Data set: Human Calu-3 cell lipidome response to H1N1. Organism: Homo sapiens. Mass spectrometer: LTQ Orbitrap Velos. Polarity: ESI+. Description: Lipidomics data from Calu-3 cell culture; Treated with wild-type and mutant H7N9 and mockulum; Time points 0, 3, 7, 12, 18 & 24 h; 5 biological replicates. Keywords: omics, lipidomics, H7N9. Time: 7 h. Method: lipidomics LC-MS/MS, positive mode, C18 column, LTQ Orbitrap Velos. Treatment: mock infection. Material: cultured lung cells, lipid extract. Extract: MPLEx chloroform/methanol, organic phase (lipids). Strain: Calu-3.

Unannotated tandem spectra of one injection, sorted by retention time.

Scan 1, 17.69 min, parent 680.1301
mz | 184.081 | 383.358 | 479.294 | 491.042 | 510.066 | 518.275 | 524.421 | 577.259 | 588.360 | 594.316 | 595.330 | 612.341 | 620.479 | 621.334 | 622.628 | 623.289 | 642.227 | 658.295 | 661.511 | 662.451 | 663.534 | 670.913
height | 13 | 6 | 19 | 8 | 5 | 21 | 9 | 6 | 6 | 7 | 6 | 6 | 6 | 12 | 7 | 5 | 5 | 12 | 41 | 100 | 8 | 13

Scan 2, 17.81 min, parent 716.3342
mz | 184.122 | 395.151 | 426.299 | 518.567 | 526.299 | 542.330 | 576.372 | 631.094 | 642.186 | 652.484 | 653.678 | 655.587 | 656.598 | 658.379 | 660.458 | 669.209 | 672.330 | 697.474 | 698.281 | 699.446 | 704.286 | 706.804
height | 15 | 14 | 18 | 16 | 27 | 33 | 23 | 38 | 24 | 17 | 16 | 16 | 40 | 100 | 16 | 16 | 23 | 47 | 59 | 87 | 15 | 29

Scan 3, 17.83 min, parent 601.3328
mz | 157.168 | 201.136 | 339.309 | 373.191 | 379.248 | 447.108 | 451.030 | 480.109 | 493.285 | 500.587 | 505.270 | 524.784 | 540.897 | 549.349 | 555.063 | 557.130 | 565.629 | 573.035 | 582.943 | 583.875 | 584.890 | 588.834
height | 20 | 27 | 44 | 45 | 26 | 27 | 26 | 27 | 32 | 20 | 68 | 19 | 21 | 35 | 34 | 20 | 27 | 74 | 100 | 52 | 54 | 27

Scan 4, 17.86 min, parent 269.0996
mz | 95.105 | 109.116 | 119.154 | 127.146 | 154.023 | 155.134 | 167.076 | 169.073 | 181.231 | 185.187 | 187.186 | 213.219 | 215.229 | 223.100 | 224.077 | 227.215 | 233.173 | 234.903 | 237.186 | 241.141 | 251.108 | 252.253
height | 6 | 4 | 2 | 4 | 2 | 3 | 3 | 7 | 2 | 3 | 3 | 8 | 2 | 15 | 2 | 4 | 23 | 2 | 13 | 6 | 100 | 4

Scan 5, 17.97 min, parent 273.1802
mz | 147.077 | 151.091 | 161.122 | 195.097 | 215.238 | 232.068 | 255.259 | 256.187
height | 18 | 11 | 32 | 36 | 15 | 16 | 100 | 49

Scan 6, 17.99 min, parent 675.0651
mz | 183.990 | 614.876 | 618.357 | 643.111 | 657.082 | 658.181
height | 10 | 2 | 2 | 2 | 100 | 4

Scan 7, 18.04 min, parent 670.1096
mz | 184.215 | 212.123 | 283.019 | 293.094 | 316.108 | 327.171 | 357.087 | 369.259 | 377.338 | 390.263 | 441.362 | 463.244 | 488.019 | 571.628 | 582.300 | 611.510 | 613.349 | 616.153 | 633.505 | 648.068 | 651.543 | 652.446
height | 18 | 18 | 20 | 20 | 18 | 36 | 19 | 19 | 23 | 22 | 29 | 37 | 18 | 67 | 24 | 32 | 28 | 30 | 23 | 46 | 100 | 87

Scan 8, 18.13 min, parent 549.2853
mz | 184.043 | 207.964 | 321.147 | 429.297 | 435.373 | 443.346 | 444.343 | 461.252 | 462.302 | 484.996 | 487.535 | 489.257 | 491.179 | 493.132 | 507.370 | 513.154 | 514.382 | 517.326 | 531.229 | 532.246 | 534.227 | 540.391
height | 6 | 7 | 7 | 8 | 13 | 20 | 42 | 12 | 25 | 8 | 6 | 16 | 25 | 30 | 10 | 8 | 18 | 7 | 100 | 13 | 7 | 14

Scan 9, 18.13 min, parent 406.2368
mz | 120.982 | 121.978 | 137.001 | 138.993 | 148.988 | 162.009 | 163.004 | 178.027 | 179.035 | 179.996
height | 10 | 3 | 37 | 12 | 2 | 87 | 26 | 100 | 47 | 2

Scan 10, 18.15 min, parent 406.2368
mz | 136.922 | 162.050 | 178.062 | 179.062 | 243.219 | 255.278 | 261.050 | 291.189 | 301.991 | 345.363 | 346.176 | 348.263 | 360.348 | 362.807 | 364.097 | 365.267 | 377.996 | 383.336 | 387.311 | 388.470 | 389.347 | 392.467
height | 23 | 43 | 100 | 10 | 11 | 5 | 5 | 8 | 7 | 6 | 11 | 6 | 8 | 7 | 19 | 4 | 12 | 7 | 8 | 45 | 8 | 5

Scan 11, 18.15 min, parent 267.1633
mz | 95.086 | 98.984 | 109.101 | 123.080 | 147.044 | 169.086 | 224.979 | 227.925 | 237.921 | 267.163
height | 1 | 2 | 1 | 1 | 1 | 1 | 13 | 4 | 1 | 100

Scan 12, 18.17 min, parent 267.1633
mz | 99.024 | 123.130 | 139.127 | 141.034 | 151.026 | 153.137 | 163.132 | 165.111 | 169.045 | 175.039 | 185.047 | 203.259 | 207.102 | 209.022 | 211.098 | 221.243 | 223.201 | 225.275 | 231.166 | 239.231 | 249.189 | 250.216
height | 4 | 21 | 5 | 4 | 4 | 5 | 9 | 5 | 6 | 4 | 6 | 12 | 4 | 19 | 23 | 16 | 3 | 6 | 20 | 7 | 100 | 11

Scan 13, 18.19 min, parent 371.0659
mz | 147.035 | 194.924 | 215.098 | 241.079 | 259.247 | 267.138 | 281.069 | 282.193 | 283.145 | 294.919 | 311.211 | 313.072 | 314.136 | 315.059 | 325.197 | 327.083 | 328.950 | 330.174 | 352.417 | 353.299 | 355.009 | 371.069
height | 3 | 7 | 2 | 2 | 7 | 2 | 2 | 4 | 5 | 5 | 6 | 3 | 2 | 6 | 2 | 2 | 24 | 6 | 4 | 19 | 19 | 100

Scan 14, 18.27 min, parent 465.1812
mz | 258.953 | 331.108 | 377.084 | 387.190 | 409.091 | 433.161 | 434.182 | 446.342 | 447.263
height | 6 | 4 | 3 | 69 | 53 | 100 | 3 | 3 | 6

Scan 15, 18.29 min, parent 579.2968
mz | 390.990 | 409.122 | 441.458 | 465.172 | 467.151 | 519.415 | 521.309 | 523.282 | 549.254 | 560.506 | 561.363 | 562.321
height | 6 | 6 | 9 | 100 | 4 | 3 | 4 | 22 | 7 | 2 | 8 | 4

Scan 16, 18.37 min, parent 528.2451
mz | 125.037 | 139.035 | 195.123 | 269.047 | 283.097 | 297.087 | 353.182 | 387.389 | 447.271 | 509.696 | 510.454 | 511.248
height | 4 | 3 | 45 | 3 | 7 | 5 | 100 | 2 | 2 | 3 | 15 | 57

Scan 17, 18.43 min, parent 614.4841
mz | 266.900 | 283.054 | 357.216 | 358.027 | 359.140 | 386.035 | 415.161 | 431.275 | 491.254 | 529.144 | 552.535 | 553.317 | 554.548 | 555.233 | 558.128 | 578.275 | 586.507 | 590.879 | 596.304 | 597.476 | 604.710 | 605.400
height | 7 | 6 | 10 | 7 | 12 | 7 | 63 | 10 | 15 | 19 | 6 | 6 | 17 | 7 | 6 | 8 | 5 | 6 | 44 | 100 | 8 | 11

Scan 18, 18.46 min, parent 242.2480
mz | 116.152 | 124.079 | 134.050 | 142.169 | 145.004 | 165.118 | 170.041 | 184.170 | 184.818 | 196.163 | 197.990 | 201.006 | 206.225 | 210.252 | 215.118 | 222.188 | 224.129 | 225.251
height | 4 | 4 | 5 | 5 | 9 | 9 | 3 | 16 | 3 | 10 | 4 | 15 | 23 | 8 | 8 | 3 | 100 | 86

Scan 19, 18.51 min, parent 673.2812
mz | 198.992 | 305.979 | 306.982 | 331.085 | 387.148 | 505.094 | 561.156 | 617.218
height | 6 | 4 | 3 | 18 | 22 | 24 | 100 | 68

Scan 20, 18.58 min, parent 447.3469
mz | 141.181 | 161.057 | 175.098 | 231.032 | 253.131 | 287.162 | 289.221 | 307.230 | 327.284 | 391.151 | 405.153 | 429.270 | 430.295 | 431.239 | 438.963
height | 6 | 6 | 5 | 28 | 3 | 7 | 7 | 2 | 3 | 100 | 5 | 12 | 5 | 2 | 2

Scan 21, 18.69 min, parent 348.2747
mz | 136.063 | 185.016 | 191.141 | 206.197 | 229.150 | 235.866 | 247.108 | 264.189 | 269.190 | 288.319 | 289.145 | 290.349 | 295.044 | 302.730 | 303.899 | 307.126 | 312.313 | 313.329 | 320.241 | 330.234 | 331.113 | 331.718
height | 41 | 6 | 7 | 7 | 6 | 7 | 7 | 7 | 7 | 14 | 16 | 5 | 5 | 5 | 12 | 9 | 5 | 7 | 25 | 100 | 15 | 6

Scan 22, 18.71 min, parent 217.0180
mz | 111.100 | 114.017 | 114.998 | 116.998 | 129.027 | 143.073 | 144.989 | 147.009 | 155.013 | 155.828 | 157.054 | 157.930 | 173.077 | 175.039 | 175.909 | 189.192 | 199.102 | 199.972 | 201.827
height | 2 | 3 | 14 | 2 | 11 | 4 | 4 | 5 | 76 | 12 | 100 | 7 | 45 | 21 | 11 | 10 | 48 | 4 | 2

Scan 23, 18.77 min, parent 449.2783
mz | 117.072 | 147.012 | 233.072 | 239.173 | 242.916 | 255.140 | 299.195 | 361.280 | 365.093 | 386.975 | 389.189 | 391.174 | 393.238 | 407.131 | 413.258 | 417.214 | 421.352 | 431.298 | 432.174 | 433.237 | 443.960 | 449.277
height | 3 | 5 | 3 | 4 | 100 | 57 | 3 | 4 | 5 | 3 | 6 | 5 | 35 | 20 | 3 | 16 | 3 | 24 | 7 | 4 | 3 | 51

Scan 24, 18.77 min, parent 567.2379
mz | 184.073 | 185.076 | 186.077 | 267.162 | 277.183 | 285.173 | 286.173 | 295.194 | 308.226 | 473.056 | 500.258 | 509.278
height | 34 | 2 | 2 | 10 | 13 | 14 | 2 | 9 | 7 | 2 | 2 | 100

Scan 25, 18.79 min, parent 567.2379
mz | 184.072 | 338.194 | 429.482 | 480.519 | 507.279 | 509.263 | 511.440 | 521.431 | 531.240 | 548.446 | 549.347 | 550.190 | 558.779
height | 4 | 2 | 2 | 3 | 4 | 100 | 2 | 2 | 5 | 3 | 11 | 5 | 2

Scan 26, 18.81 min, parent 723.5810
mz | 126.088 | 133.086 | 168.198 | 184.073 | 211.847 | 211.985 | 256.729 | 260.803 | 267.163 | 285.173 | 297.243 | 298.148 | 327.175 | 400.078 | 403.445 | 448.356 | 638.081 | 643.116
height | 6 | 13 | 6 | 100 | 9 | 5 | 6 | 7 | 28 | 27 | 6 | 6 | 8 | 6 | 6 | 5 | 19 | 6

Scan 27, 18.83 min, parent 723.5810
mz | 184.125 | 371.058 | 439.274 | 493.172 | 495.220 | 517.271 | 523.136 | 579.268 | 581.646 | 593.374 | 625.594 | 638.296 | 645.562 | 651.246 | 663.393 | 665.241 | 679.434 | 682.048 | 696.221 | 705.328 | 706.455 | 714.626
height | 18 | 13 | 10 | 11 | 25 | 14 | 11 | 12 | 11 | 9 | 77 | 11 | 18 | 15 | 24 | 12 | 15 | 10 | 67 | 67 | 100 | 12

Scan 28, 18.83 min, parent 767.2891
mz | 214.952 | 273.180 | 359.046 | 399.077 | 415.108 | 417.088 | 433.119 | 767.289
height | 3 | 8 | 5 | 100 | 16 | 11 | 58 | 9

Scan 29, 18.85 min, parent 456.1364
mz | 359.047 | 399.078 | 415.109 | 417.089 | 433.120 | 443.115 | 456.135
height | 3 | 65 | 10 | 7 | 100 | 3 | 8

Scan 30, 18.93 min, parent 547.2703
mz | 306.933 | 319.197 | 364.444 | 427.300 | 441.322 | 442.181 | 487.368 | 488.360 | 489.319 | 490.242 | 491.169 | 503.205 | 504.314 | 505.153 | 506.190 | 519.378 | 524.962 | 528.732 | 529.392 | 530.370 | 531.470 | 538.237
height | 4 | 4 | 5 | 6 | 5 | 9 | 34 | 11 | 16 | 44 | 71 | 16 | 19 | 6 | 8 | 13 | 4 | 27 | 98 | 100 | 5 | 8

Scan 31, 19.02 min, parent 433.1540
mz | 215.058 | 223.043 | 245.039 | 271.270 | 279.045 | 320.951 | 322.973 | 335.127 | 377.058
height | 8 | 7 | 7 | 10 | 25 | 33 | 3 | 87 | 100

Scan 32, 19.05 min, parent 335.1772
mz | 194.902 | 209.179 | 213.139 | 215.176 | 223.064 | 231.008 | 243.208 | 261.223 | 271.215 | 275.297 | 277.181 | 279.158 | 281.178 | 283.165 | 306.085 | 316.108 | 317.018 | 318.360 | 320.113
height | 6 | 3 | 5 | 4 | 21 | 2 | 21 | 2 | 22 | 3 | 33 | 100 | 4 | 9 | 5 | 3 | 6 | 2 | 2

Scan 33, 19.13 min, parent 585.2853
mz | 283.273 | 304.213 | 356.201 | 357.200 | 371.300 | 500.128 | 511.345 | 524.858 | 525.470 | 526.218 | 527.336 | 529.284 | 539.256 | 541.482 | 549.316 | 550.508 | 553.208 | 555.225 | 556.265 | 567.257 | 568.348 | 576.539
height | 10 | 4 | 8 | 7 | 8 | 8 | 5 | 9 | 11 | 7 | 11 | 17 | 6 | 6 | 10 | 5 | 6 | 6 | 9 | 100 | 52 | 14

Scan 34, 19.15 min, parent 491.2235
mz | 323.130 | 341.220 | 355.438 | 376.990 | 378.193 | 379.019 | 407.033 | 430.287 | 434.127 | 435.155 | 449.210 | 459.041 | 472.666 | 473.387 | 475.021 | 491.229
height | 5 | 2 | 2 | 6 | 11 | 8 | 3 | 3 | 28 | 100 | 2 | 2 | 5 | 8 | 6 | 83

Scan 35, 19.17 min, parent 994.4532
mz | 654.362 | 694.552 | 728.614 | 729.665 | 730.902 | 786.626 | 811.987 | 837.122 | 854.505 | 908.484 | 909.434 | 919.091 | 931.657 | 938.092 | 943.487 | 949.593 | 957.986 | 963.837 | 975.714 | 976.605 | 977.510 | 989.399
height | 22 | 21 | 22 | 21 | 38 | 35 | 23 | 25 | 20 | 25 | 47 | 21 | 27 | 21 | 35 | 23 | 22 | 36 | 100 | 56 | 43 | 21

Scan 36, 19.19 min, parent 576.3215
mz | 207.140 | 235.139 | 307.039 | 397.166 | 401.229 | 411.260 | 413.395 | 427.318 | 429.257 | 433.185 | 489.400 | 495.203 | 517.411 | 518.372 | 520.344 | 523.360 | 531.262 | 532.083 | 533.133 | 540.272 | 558.334 | 559.367
height | 11 | 4 | 4 | 5 | 5 | 6 | 6 | 6 | 7 | 67 | 6 | 5 | 8 | 10 | 11 | 8 | 100 | 6 | 5 | 8 | 27 | 67

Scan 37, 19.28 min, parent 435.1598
mz | 210.931 | 215.161 | 216.076 | 217.200 | 223.013 | 228.989 | 246.026 | 247.007 | 273.265 | 279.179 | 280.114 | 281.193 | 320.958 | 322.061 | 322.956 | 324.920 | 335.160 | 337.215 | 377.146 | 378.124 | 379.090 | 417.325
height | 10 | 4 | 4 | 5 | 4 | 8 | 4 | 5 | 5 | 10 | 6 | 16 | 28 | 15 | 100 | 28 | 9 | 33 | 6 | 25 | 93 | 5

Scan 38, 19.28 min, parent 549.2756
mz | 104.107 | 120.966 | 133.087 | 137.130 | 184.073 | 185.076 | 195.002 | 207.998 | 232.828 | 233.098 | 268.730 | 316.268 | 341.303 | 342.308 | 444.255 | 461.263 | 462.267
height | 17 | 12 | 5 | 5 | 100 | 15 | 7 | 15 | 5 | 5 | 6 | 6 | 8 | 30 | 20 | 23 | 72

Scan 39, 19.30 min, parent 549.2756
mz | 184.079 | 185.064 | 208.007 | 355.267 | 377.142 | 429.248 | 434.669 | 443.267 | 444.353 | 461.350 | 462.251 | 473.121 | 489.266 | 491.120 | 493.215 | 505.178 | 506.008 | 507.046 | 530.370 | 531.294 | 532.246 | 540.597
height | 11 | 5 | 7 | 5 | 12 | 21 | 6 | 24 | 67 | 19 | 32 | 6 | 14 | 7 | 19 | 6 | 6 | 9 | 42 | 100 | 5 | 14

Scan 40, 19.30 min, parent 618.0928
mz | 90.019 | 426.997 | 463.016 | 464.030 | 465.014 | 483.024 | 536.014 | 618.089
height | 4 | 100 | 2 | 10 | 13 | 17 | 65 | 6

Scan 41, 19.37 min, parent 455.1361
mz | 156.996 | 195.084 | 199.111 | 212.912 | 225.105 | 227.044 | 241.177 | 268.979 | 315.212 | 329.214 | 369.314 | 375.265 | 391.403 | 394.254 | 395.316 | 397.038 | 399.033 | 408.347 | 409.398 | 437.229 | 438.132 | 446.816
height | 6 | 7 | 5 | 17 | 9 | 8 | 6 | 8 | 9 | 5 | 6 | 7 | 17 | 5 | 9 | 13 | 6 | 7 | 6 | 51 | 34 | 100

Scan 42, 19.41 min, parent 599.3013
mz | 191.244 | 335.273 | 343.243 | 371.357 | 401.031 | 449.195 | 457.280 | 471.402 | 475.378 | 480.178 | 513.705 | 518.141 | 536.200 | 541.275 | 543.199 | 555.052 | 556.044 | 568.770 | 572.107 | 581.452 | 583.862 | 590.282
height | 55 | 31 | 34 | 38 | 31 | 51 | 34 | 30 | 33 | 28 | 55 | 54 | 47 | 34 | 72 | 31 | 42 | 96 | 31 | 100 | 35 | 67

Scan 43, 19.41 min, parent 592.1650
mz | 184.073 | 439.012 | 479.044 | 495.075 | 513.085
height | 5 | 4 | 42 | 100 | 33

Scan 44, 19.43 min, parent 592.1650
mz | 495.064 | 536.085 | 551.110 | 551.756 | 574.370 | 575.368
height | 10 | 25 | 100 | 4 | 5 | 2

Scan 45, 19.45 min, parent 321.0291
mz | 143.062 | 146.968 | 161.085 | 165.054 | 175.038 | 192.119 | 195.157 | 211.042 | 223.109 | 241.057 | 243.168 | 254.973 | 255.972 | 271.270 | 279.166 | 291.159 | 303.230 | 304.135
height | 3 | 100 | 4 | 12 | 11 | 2 | 2 | 5 | 6 | 50 | 2 | 12 | 2 | 2 | 3 | 2 | 12 | 9

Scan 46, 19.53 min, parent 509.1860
mz | 184.003 | 215.126 | 272.257 | 280.125 | 283.221 | 316.254 | 321.091 | 336.277 | 367.442 | 368.363 | 369.342 | 397.100 | 398.127 | 450.345 | 452.049 | 453.093 | 454.143 | 465.244 | 480.278 | 492.378 | 493.334 | 501.958
height | 23 | 3 | 13 | 8 | 5 | 4 | 9 | 25 | 4 | 5 | 17 | 5 | 5 | 6 | 12 | 18 | 100 | 9 | 6 | 92 | 22 | 12

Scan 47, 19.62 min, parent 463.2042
mz | 161.036 | 163.052 | 165.068 | 177.067 | 179.047 | 181.062 | 193.062 | 197.057 | 211.073 | 243.018 | 257.033 | 311.140 | 367.203 | 431.175 | 463.200
height | 7 | 16 | 3 | 9 | 10 | 2 | 41 | 5 | 7 | 4 | 100 | 2 | 3 | 8 | 83

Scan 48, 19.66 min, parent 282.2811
mz | 97.093 | 121.058 | 135.011 | 137.086 | 142.160 | 149.145 | 151.144 | 165.170 | 182.091 | 187.972 | 194.161 | 195.221 | 200.148 | 219.177 | 223.051 | 227.202 | 240.133 | 240.839 | 247.149 | 252.284 | 264.190 | 265.163
height | 6 | 20 | 22 | 5 | 4 | 4 | 11 | 6 | 4 | 5 | 5 | 6 | 5 | 6 | 7 | 6 | 8 | 4 | 74 | 100 | 83 | 99

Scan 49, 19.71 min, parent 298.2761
mz | 88.025 | 123.143 | 137.124 | 211.177 | 216.148 | 219.082 | 220.015 | 238.137 | 239.247 | 245.291 | 251.284 | 262.310 | 263.270 | 268.303 | 280.241 | 281.253 | 298.278
height | 70 | 2 | 2 | 8 | 2 | 2 | 2 | 2 | 3 | 2 | 2 | 3 | 16 | 5 | 16 | 18 | 100

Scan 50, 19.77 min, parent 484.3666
mz | 104.107 | 105.110 | 106.111 | 125.000 | 184.073 | 185.076 | 186.077 | 484.366
height | 99 | 38 | 4 | 2 | 9 | 4 | 3 | 100

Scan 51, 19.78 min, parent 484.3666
mz | 104.069 | 105.077 | 106.115 | 184.074 | 424.302 | 425.273 | 428.209 | 449.384 | 465.784 | 466.415 | 467.350
height | 100 | 37 | 9 | 3 | 4 | 3 | 3 | 3 | 2 | 17 | 36

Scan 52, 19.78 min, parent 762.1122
mz | 133.086 | 170.117 | 184.073 | 185.077 | 198.112 | 647.049
height | 2 | 36 | 18 | 2 | 100 | 10

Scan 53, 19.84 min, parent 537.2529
mz | 167.056 | 184.101 | 193.087 | 207.093 | 223.046 | 281.056 | 282.041 | 295.136 | 297.158 | 309.202 | 311.190 | 313.092 | 321.166 | 364.248 | 365.253 | 399.204 | 417.258 | 477.350 | 479.168 | 504.179 | 519.261 | 520.186
height | 7 | 4 | 20 | 3 | 6 | 8 | 5 | 37 | 16 | 5 | 3 | 15 | 11 | 4 | 7 | 100 | 18 | 4 | 13 | 22 | 29 | 63

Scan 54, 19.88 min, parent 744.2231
mz | 184.055 | 356.122 | 497.156 | 504.403 | 603.146 | 641.157 | 658.695 | 659.335 | 661.582 | 683.154 | 684.542 | 685.484 | 686.491 | 687.484 | 700.303 | 701.141 | 707.783 | 715.591 | 717.221 | 725.650 | 726.736 | 735.617
height | 10 | 9 | 9 | 12 | 10 | 45 | 10 | 25 | 8 | 9 | 18 | 25 | 15 | 9 | 18 | 11 | 18 | 10 | 100 | 32 | 23 | 9

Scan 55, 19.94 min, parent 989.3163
mz | 495.182 | 525.121 | 526.133 | 527.125 | 957.359
height | 4 | 23 | 30 | 100 | 3

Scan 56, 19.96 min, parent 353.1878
mz | 83.093 | 145.059 | 159.052 | 165.058 | 185.138 | 205.169 | 209.155 | 215.080 | 221.271 | 223.046 | 240.225 | 265.148 | 279.232 | 282.225 | 289.150 | 293.078 | 297.136 | 307.338 | 317.054 | 325.003 | 335.197 | 336.399
height | 16 | 4 | 18 | 5 | 27 | 4 | 7 | 100 | 6 | 8 | 4 | 4 | 7 | 6 | 4 | 15 | 57 | 5 | 3 | 11 | 59 | 7

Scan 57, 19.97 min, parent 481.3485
mz | 104.107 | 125.000 | 167.979 | 184.073 | 421.206
height | 100 | 6 | 3 | 29 | 2

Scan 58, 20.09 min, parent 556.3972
mz | 104.107 | 184.073 | 556.396
height | 100 | 24 | 30

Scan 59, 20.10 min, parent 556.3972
mz | 184.148 | 229.128 | 297.235 | 299.166 | 371.226 | 415.397 | 451.433 | 469.289 | 479.256 | 494.311 | 496.225 | 497.500 | 498.346 | 500.288 | 513.462 | 520.287 | 521.599 | 538.391 | 539.391 | 540.178 | 547.566 | 548.388
height | 6 | 8 | 6 | 7 | 26 | 100 | 9 | 16 | 8 | 7 | 27 | 26 | 18 | 8 | 24 | 18 | 9 | 56 | 91 | 6 | 24 | 9

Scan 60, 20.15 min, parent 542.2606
mz | 125.129 | 139.069 | 153.061 | 209.171 | 215.134 | 269.121 | 283.182 | 297.113 | 311.162 | 367.238 | 523.451 | 524.360 | 525.240
height | 3 | 3 | 3 | 52 | 5 | 4 | 16 | 7 | 8 | 100 | 2 | 8 | 62

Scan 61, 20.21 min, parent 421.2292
mz | 266.284 | 267.287 | 309.104 | 365.166
height | 32 | 22 | 8 | 100

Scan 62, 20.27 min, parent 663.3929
mz | 184.073 | 185.077 | 495.266 | 501.339 | 502.343 | 551.327 | 663.392
height | 7 | 1 | 2 | 14 | 1 | 2 | 100

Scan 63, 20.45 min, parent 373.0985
mz | 96.010 | 135.948 | 163.805 | 187.096 | 268.997 | 283.263 | 284.266 | 285.010 | 286.010 | 287.006 | 306.852 | 319.048 | 357.067 | 368.699 | 373.098
height | 2 | 3 | 3 | 11 | 5 | 96 | 100 | 10 | 5 | 47 | 3 | 3 | 76 | 3 | 7
